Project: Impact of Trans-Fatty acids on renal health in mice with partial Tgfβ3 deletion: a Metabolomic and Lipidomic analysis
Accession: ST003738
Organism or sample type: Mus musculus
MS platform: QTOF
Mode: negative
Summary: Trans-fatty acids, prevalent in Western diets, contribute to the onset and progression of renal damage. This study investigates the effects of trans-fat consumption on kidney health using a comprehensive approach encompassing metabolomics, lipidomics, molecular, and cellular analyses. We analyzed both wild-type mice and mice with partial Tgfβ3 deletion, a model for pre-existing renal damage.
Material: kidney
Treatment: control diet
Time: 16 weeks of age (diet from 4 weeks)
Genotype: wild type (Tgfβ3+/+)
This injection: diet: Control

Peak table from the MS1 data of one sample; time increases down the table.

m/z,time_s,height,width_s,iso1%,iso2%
173.963,1956,1.1e3,21,-,-
472.833,1957,3.9e3,30,-,-
144.958,1957,2.4e3,50,-,-
512.873,1957,1.7e3,16,-,-
471.836,1957,1.7e3,39,-,-
203.973,1957,1.6e3,22,-,-
560.978,1957,1.4e3,59,-,-
754.739,1957,1.0e3,17,-,-
188.934,1958,3.5e3,106,-,-
188.946,1958,2.3e3,53,-,-
404.847,1958,2.2e3,18,-,-
510.981,1958,1.6e3,38,-,-
154.991,1958,1.6e3,16,-,-
483.856,1958,1.4e3,21,-,-
147.893,1958,1.2e3,100,-,-
56.964,1958,1.2e3,44,-,-
738.763,1958,1.1e3,9,-,-
474.980,1958,1.1e3,26,-,-
403.850,1958,1.1e3,27,-,-
140.995,1958,1.0e3,116,-,-
660.972,1958,1.0e3,33,-,-
826.956,1959,1.3e3,72,-,-
626.970,1959,1.2e3,60,-,-
618.769,1959,1.2e3,16,-,-
363.883,1959,1.1e3,16,-,-
404.979,1960,1.3e3,6,-,-
460.985,1960,1.2e3,45,-,-
157.931,1960,1.2e3,108,-,-
224.995,1960,1.1e3,19,-,-
56.944,1960,1.1e3,37,-,-
842.947,1960,1.1e3,96,-,-
333.077,1961,2.5e3,7,-,-
214.059,1961,2.3e3,7,-,-
137.025,1961,1.8e3,6,-,-
254.986,1961,1.8e3,17,-,-
424.985,1961,1.3e3,31,-,-
610.974,1961,1.3e3,56,-,-
174.998,1961,1.2e3,29,-,-
410.986,1961,1.0e3,9,-,-
358.985,1961,1.0e3,4,-,-
317.082,1962,3.9e3,8,-,-
151.040,1962,3.5e3,8,-,-
57.962,1962,2.5e3,55,-,-
227.071,1962,2.0e3,7,-,-
116.986,1962,1.8e3,14,-,-
135.045,1962,1.8e3,5,-,-
380.922,1962,1.7e3,15,-,-
876.952,1962,1.1e3,36,-,-
212.048,1962,1.1e3,7,-,-
255.065,1962,1.0e3,5,-,-
241.051,1962,1.0e3,6,-,-
466.037,1963,3.9e3,9,-,-
388.874,1963,2.9e3,22,-,-
70.999,1963,2.2e3,6,-,-
276.896,1963,1.9e3,12,-,-
466.823,1963,1.9e3,11,-,-
456.861,1963,1.8e3,672,-,-
303.912,1963,1.7e3,26,-,-
178.953,1963,1.7e3,20,-,-
602.792,1963,1.7e3,21,-,-
294.883,1963,1.3e3,14,-,-
670.777,1963,1.3e3,30,-,-
534.806,1963,1.1e3,18,-,-
462.978,1963,1.1e3,60,-,-
604.795,1963,1.1e3,71,-,-
554.032,1963,1.0e3,7,-,-
592.834,1963,1.0e3,52,-,-
390.005,1964,3.8e3,7,-,-
162.982,1964,3.5e3,10,-,-
253.919,1964,2.4e3,8,-,-
310.931,1964,2.1e3,56,-,-
86.976,1964,1.9e3,12,-,-
290.933,1964,1.9e3,5,-,-
379.976,1964,1.8e3,4,-,-
372.900,1964,1.7e3,10,-,-
434.869,1964,1.7e3,5,-,-
148.952,1964,1.7e3,6,-,-
403.984,1964,1.6e3,7,-,-
524.848,1964,1.6e3,433,-,-
468.827,1964,1.5e3,25,-,-
450.847,1964,1.5e3,8,-,-
123.005,1964,1.5e3,19,-,-
308.906,1964,1.4e3,108,-,-
165.938,1964,1.3e3,10,-,-
508.874,1964,1.2e3,44,-,-
341.109,1964,1.2e3,84,-,-
310.860,1964,1.1e3,6,-,-
536.807,1964,1.1e3,27,-,-
166.923,1964,1.0e3,12,-,-
112.932,1964,1.0e3,26,-,-
206.973,1965,3.3e3,11,-,-
437.815,1965,1.8e3,11,-,-
163.927,1965,1.6e3,29,-,-
494.031,1965,1.6e3,7,-,-
116.897,1965,1.3e3,13,-,-
540.053,1965,1.2e3,6,-,-
268.983,1965,1.2e3,14,-,-
208.984,1966,3.4e3,22,-,-
524.042,1966,2.8e3,9,-,-
514.012,1966,1.8e3,5,-,-
480.016,1966,1.8e3,8,-,-
348.096,1966,1.7e3,6,-,-
258.982,1966,1.4e3,24,-,-
467.040,1966,1.3e3,6,-,-
104.996,1966,1.3e3,66,-,-
97.005,1966,1.1e3,28,-,-
652.064,1966,1.0e3,4,-,-
262.859,1967,3.2e3,16,-,-
456.007,1967,3.1e3,6,-,-
290.090,1967,3.1e3,8,-,-
244.985,1967,2.9e3,22,-,-
485.140,1967,2.8e3,9,-,-
469.988,1967,2.1e3,6,-,-
264.966,1967,1.5e3,8,-,-
366.906,1967,1.5e3,11,-,-
662.089,1967,1.4e3,7,-,-
150.962,1967,1.3e3,12,-,-
523.778,1967,1.2e3,14,-,-
482.813,1967,1.2e3,10,-,-
738.951,1967,1.2e3,10,-,-
165.979,1967,1.2e3,6,-,-
1019.955,1967,1.1e3,22,-,-
353.201,1967,1.1e3,15,-,-
160.842,1968,2.8e3,11,-,-
458.002,1968,2.6e3,9,-,-
178.994,1968,2.4e3,19,-,-
338.985,1968,2.1e3,8,-,-
68.996,1968,1.7e3,82,-,-
890.951,1968,1.3e3,12,-,-
299.933,1968,1.3e3,7,-,-
532.018,1968,1.2e3,9,-,-
375.950,1968,1.2e3,5,-,-
838.944,1968,1.2e3,15,-,-
447.974,1968,1.1e3,4,-,-
144.871,1968,1.0e3,9,-,-
420.841,1969,3.5e3,13,-,-
309.964,1969,3.3e3,9,-,-
129.880,1969,3.0e3,13,-,-
373.954,1969,3.0e3,7,-,-
1065.992,1969,2.6e3,16,-,-
129.868,1969,2.5e3,11,-,-
162.839,1969,2.4e3,11,-,-
211.918,1969,2.2e3,16,-,-
220.978,1969,2.1e3,7,-,-
263.867,1969,1.9e3,13,-,-
326.188,1969,1.7e3,19,-,-
137.900,1969,1.6e3,11,-,-
788.945,1969,1.5e3,10,-,-
294.989,1969,1.5e3,8,-,-
95.953,1969,1.4e3,24,-,-
248.884,1969,1.3e3,25,-,-
213.917,1969,1.3e3,15,-,-
888.940,1969,1.2e3,14,-,-
328.956,1969,1.2e3,6,-,-
293.987,1969,1.1e3,8,-,-
297.152,1969,1.1e3,24,-,-
236.928,1969,1.1e3,69,-,-
488.828,1969,1.1e3,14,-,-
365.887,1969,1.1e3,23,-,-
940.947,1969,1.1e3,15,-,-
174.878,1970,2.8e3,15,-,-
316.948,1970,2.0e3,34,-,-
143.937,1970,1.9e3,39,-,-
222.983,1970,1.8e3,20,-,-
443.831,1970,1.8e3,14,-,-
130.888,1970,1.7e3,18,-,-
152.898,1970,1.7e3,12,-,-
375.843,1970,1.6e3,19,-,-
254.933,1970,1.6e3,6,-,-
186.980,1970,1.4e3,13,-,-
123.878,1970,1.4e3,6,-,-
922.939,1970,1.3e3,43,-,-
840.954,1970,1.2e3,15,-,-
740.961,1970,1.1e3,14,-,-
690.964,1970,1.1e3,12,-,-
790.958,1970,1.1e3,17,-,-
223.028,1971,3.4e3,14,-,-
128.997,1971,2.6e3,15,-,-
136.894,1971,1.9e3,35,-,-
185.926,1971,1.3e3,37,-,-
172.870,1971,1.3e3,5,-,-
129.976,1971,1.2e3,12,-,-
122.976,1971,1.1e3,11,-,-
344.979,1971,1.1e3,23,-,-
118.944,1971,1.1e3,8,-,-
119.931,1971,1.1e3,40,-,-
225.897,1971,1.0e3,8,-,-
612.966,1972,1.4e3,67,-,-
254.986,1972,1.3e3,21,-,-
622.959,1972,1.3e3,33,-,-
328.984,1972,1.2e3,35,-,-
712.957,1972,1.2e3,44,-,-
874.943,1972,1.1e3,99,-,-
666.834,1972,1.1e3,33,-,-
439.888,1973,1.1e3,32,-,-
272.979,1973,1.1e3,12,-,-
239.066,1974,1.9e3,40,-,-
545.969,1974,1.2e3,47,-,-
572.962,1974,1.2e3,21,-,-
61.989,1974,1.1e3,18,-,-
774.951,1974,1.1e3,93,-,-
854.968,1974,1.0e3,38,-,-
128.933,1974,1.0e3,97,-,-
248.963,1975,3.8e3,42,-,-
464.878,1975,1.4e3,35,-,-
746.780,1975,1.2e3,37,-,-
462.879,1976,2.1e3,92,-,-
147.011,1976,1.3e3,40,-,-
924.939,1976,1.0e3,61,-,-
328.903,1977,3.9e3,35,-,-
957.967,1977,1.6e3,1000,-,-
325.903,1977,1.6e3,28,-,-
676.966,1977,1.4e3,67,-,-
512.973,1977,1.3e3,94,-,-
762.955,1977,1.1e3,105,-,-
384.935,1978,1.5e3,35,-,-
776.959,1978,1.3e3,94,-,-
114.931,1978,1.2e3,28,-,-
546.816,1978,1.2e3,33,-,-
758.737,1978,1.2e3,32,-,-
754.973,1978,1.2e3,19,-,-
542.966,1979,2.8e3,61,-,-
406.851,1979,1.8e3,30,-,-
206.874,1979,1.6e3,14,-,-
262.912,1979,1.3e3,98,-,-
742.954,1980,1.4e3,127,-,-
562.970,1980,1.3e3,75,-,-
608.805,1980,1.3e3,40,-,-
544.820,1981,2.2e3,35,-,-
612.806,1981,1.4e3,34,-,-
1023.976,1982,2.5e3,259,28,-
726.963,1982,1.5e3,68,-,-
408.844,1983,1.4e3,40,-,-
132.935,1983,1.4e3,43,-,-
792.886,1983,1.2e3,30,-,-
814.764,1983,1.0e3,27,-,-
690.751,1984,1.2e3,38,-,-
692.748,1984,1.1e3,28,-,-
520.908,1984,1.0e3,33,-,-
680.793,1985,1.5e3,33,-,-
795.720,1985,1.3e3,41,-,-
622.765,1985,1.1e3,39,-,-
624.762,1985,1.1e3,33,-,-
196.922,1985,1.0e3,40,-,-
120.897,1986,1.1e3,33,-,-
342.854,1987,3.3e3,39,-,-
474.834,1987,2.9e3,36,-,-
476.832,1987,2.7e3,36,-,-
678.794,1987,1.5e3,40,-,-
88.945,1987,1.4e3,40,-,-
148.918,1988,3.2e3,39,-,-
404.848,1988,1.2e3,21,-,-
473.838,1988,1.2e3,35,-,-
344.855,1989,1.3e3,23,-,-
410.840,1989,1.1e3,32,-,-
396.892,1990,3.6e3,37,-,-
130.940,1990,3.5e3,101,-,-
188.933,1990,2.1e3,13,-,-
325.905,1990,1.4e3,36,-,-
106.927,1991,2.0e3,32,-,-
214.912,1991,1.9e3,32,-,-
257.920,1991,1.7e3,121,-,-
175.910,1991,1.4e3,34,-,-
642.897,1991,1.3e3,29,-,-
346.911,1991,1.2e3,31,-,-
362.944,1991,1.1e3,28,-,-
610.808,1992,1.7e3,37,-,-
478.829,1992,1.5e3,41,-,-
328.875,1992,1.3e3,14,-,-
138.891,1992,1.3e3,36,-,-
446.905,1992,1.2e3,34,-,-
216.909,1992,1.0e3,14,-,-
290.932,1993,1.0e3,8,-,-
528.852,1993,1.0e3,26,-,-
296.914,1994,1.6e3,32,-,-
692.895,1994,1.2e3,28,-,-
742.892,1994,1.2e3,31,-,-
598.851,1994,1.2e3,34,-,-
276.896,1994,1.1e3,6,-,-
842.884,1994,1.0e3,28,-,-
742.765,1994,1.0e3,12,-,-
542.905,1995,1.2e3,31,-,-
592.902,1996,1.3e3,31,-,-
164.895,1997,3.5e3,41,-,-
173.909,1997,2.0e3,36,-,-
500.976,1997,1.3e3,40,-,-
344.857,1997,1.2e3,14,-,-
142.896,1998,3.5e3,38,-,-
198.941,1998,3.4e3,38,-,-
206.942,1998,2.4e3,38,-,-
351.904,1999,1.9e3,36,-,-
158.892,2000,3.2e3,91,-,-
395.899,2001,1.0e3,33,-,-
142.944,2003,3.8e3,57,-,-
201.941,2003,3.7e3,38,-,-
845.949,2003,2.8e3,62,-,-
692.958,2003,1.5e3,80,-,-
662.962,2003,1.4e3,75,-,-
173.962,2003,1.1e3,30,-,-
152.900,2003,1.0e3,7,-,-
186.934,2004,3.0e3,51,-,-
203.941,2004,2.6e3,35,-,-
792.952,2004,1.3e3,102,-,-
390.904,2004,1.2e3,25,-,-
473.834,2004,1.1e3,10,-,-
1061.636,2004,1.1e3,28,-,-
140.900,2005,3.9e3,37,-,-
145.896,2005,3.8e3,37,-,-
337.863,2005,2.6e3,36,-,-
200.940,2005,2.4e3,39,-,-
188.938,2005,2.3e3,19,-,-
217.952,2005,2.2e3,32,-,-
191.931,2005,2.2e3,17,-,-
512.873,2005,2.1e3,10,-,-
130.928,2005,1.7e3,10,-,-
363.883,2005,1.3e3,22,-,-
172.909,2005,1.2e3,32,-,-
176.909,2006,3.1e3,35,-,-
349.904,2006,2.8e3,14,-,-
163.978,2006,2.6e3,185,-,-
170.913,2006,2.3e3,39,-,-
481.856,2006,2.3e3,9,-,-
203.973,2006,2.2e3,32,-,-
139.891,2006,2.1e3,41,-,-
526.851,2006,2.1e3,27,-,-
404.846,2006,1.8e3,8,-,-
380.921,2006,1.7e3,15,-,-
178.911,2006,1.6e3,42,-,-
323.886,2006,1.5e3,11,-,-
620.767,2006,1.4e3,18,-,-
376.927,2006,1.4e3,41,-,-
471.835,2006,1.3e3,38,-,-
686.746,2006,1.2e3,11,-,-
353.900,2006,1.1e3,31,-,-
148.900,2007,2.9e3,43,-,-
187.942,2007,2.7e3,36,-,-
274.863,2007,1.3e3,162,-,-
539.896,2007,1.3e3,44,-,-
440.886,2007,1.3e3,27,-,-
485.855,2007,1.3e3,30,-,-
403.851,2007,1.2e3,12,-,-
658.804,2007,1.2e3,12,-,-
231.931,2008,3.3e3,24,-,-
232.892,2008,2.6e3,9,-,-
174.908,2008,2.3e3,35,-,-
334.866,2008,2.0e3,13,-,-
116.986,2008,1.9e3,16,-,-
483.856,2008,1.9e3,15,-,-
96.939,2008,1.6e3,55,-,-
390.874,2008,1.6e3,36,-,-
670.777,2008,1.5e3,13,-,-
141.890,2008,1.5e3,36,-,-
618.765,2008,1.4e3,15,-,-
668.763,2008,1.3e3,5,-,-
604.792,2008,1.3e3,36,-,-
606.792,2008,1.0e3,27,-,-
188.933,2009,2.8e3,10,-,-
388.874,2009,2.6e3,19,-,-
452.845,2009,2.2e3,8,-,-
534.805,2009,2.2e3,7,-,-
86.976,2009,2.1e3,8,-,-
536.806,2009,2.0e3,8,-,-
318.892,2009,2.0e3,9,-,-
470.818,2009,1.9e3,8,-,-
602.788,2009,1.9e3,6,-,-
465.822,2009,1.8e3,6,-,-
612.757,2009,1.8e3,6,-,-
518.832,2009,1.7e3,8,-,-
134.962,2009,1.5e3,6,-,-
580.802,2009,1.3e3,5,-,-
538.803,2009,1.3e3,9,-,-
272.960,2009,1.3e3,8,-,-
664.769,2009,1.2e3,5,-,-
734.747,2009,1.2e3,7,-,-
824.946,2009,1.1e3,136,-,-
56.944,2009,1.1e3,41,-,-
672.779,2009,1.1e3,42,-,-
750.719,2009,1.1e3,5,-,-
434.871,2010,3.5e3,7,-,-
115.991,2010,1.9e3,33,-,-
70.999,2010,1.9e3,12,-,-
308.907,2010,1.8e3,9,-,-
596.781,2010,1.8e3,7,-,-
598.779,2010,1.8e3,7,-,-
372.899,2010,1.5e3,13,-,-
97.946,2010,1.4e3,38,-,-
464.832,2010,1.4e3,10,-,-
586.815,2010,1.3e3,6,-,-
280.894,2010,1.3e3,4,-,-
97.005,2010,1.3e3,7,-,-
497.843,2010,1.2e3,10,-,-
310.859,2011,3.1e3,8,-,-
120.938,2011,2.3e3,13,-,-
312.858,2011,2.3e3,11,-,-
275.902,2011,2.2e3,12,-,-
1065.994,2011,2.0e3,8,-,-
219.952,2011,1.8e3,44,-,-
614.757,2011,1.7e3,8,-,-
118.896,2011,1.7e3,55,-,-
511.828,2011,1.7e3,21,-,-
